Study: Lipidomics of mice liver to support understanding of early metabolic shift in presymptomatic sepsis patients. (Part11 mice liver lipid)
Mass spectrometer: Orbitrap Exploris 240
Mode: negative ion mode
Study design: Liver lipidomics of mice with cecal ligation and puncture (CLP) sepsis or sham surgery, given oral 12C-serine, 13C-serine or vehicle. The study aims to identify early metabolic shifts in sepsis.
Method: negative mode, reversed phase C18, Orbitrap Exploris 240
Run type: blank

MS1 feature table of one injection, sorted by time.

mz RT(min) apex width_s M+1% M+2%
294.893 21.42 4.6e4 26 - -
718.732 21.42 3.9e4 26 - -
530.806 21.42 3.8e4 14 - -
227.496 21.42 3.1e4 4 - -
232.988 21.42 2.8e4 13 - -
341.913 21.42 2.4e4 10 - -
687.774 21.43 2.9e4 16 - -
289.949 21.44 3.3e4 28 - -
222.842 21.44 3.0e4 26 - -
746.798 21.44 2.8e4 14 - -
436.877 21.44 2.8e4 5 - -
577.807 21.44 2.5e4 13 - -
210.914 21.44 2.4e4 5 - -
572.847 21.45 3.8e4 16 - -
852.690 21.45 2.4e4 6 - -
1018.685 21.46 3.0e4 6 - -
722.795 21.47 3.6e4 28 - -
214.849 21.47 3.4e4 12 - -
458.861 21.47 3.0e4 20 - -
1096.627 21.47 2.9e4 3 - -
265.148 21.47 2.9e4 6 - -
277.184 21.47 2.8e4 10 - -
488.880 21.47 2.6e4 20 - -
966.675 21.48 5.2e4 21 - -
498.792 21.48 2.9e4 18 - -
749.745 21.48 2.8e4 7 - -
686.768 21.48 2.6e4 4 - -
312.903 21.50 2.7e4 9 - -
728.751 21.51 4.4e4 8 - -
814.785 21.53 3.3e4 12 - -
392.888 21.53 3.3e4 9 - -
394.831 21.53 2.5e4 16 - -
572.789 21.53 2.5e4 6 - -
506.852 21.54 3.8e4 21 - -
576.743 21.54 3.6e4 12 - -
888.724 21.54 3.4e4 7 - -
810.713 21.54 2.7e4 5 - -
832.708 21.54 2.6e4 5 - -
640.774 21.55 3.4e4 8 - -
916.675 21.55 2.5e4 5 - -
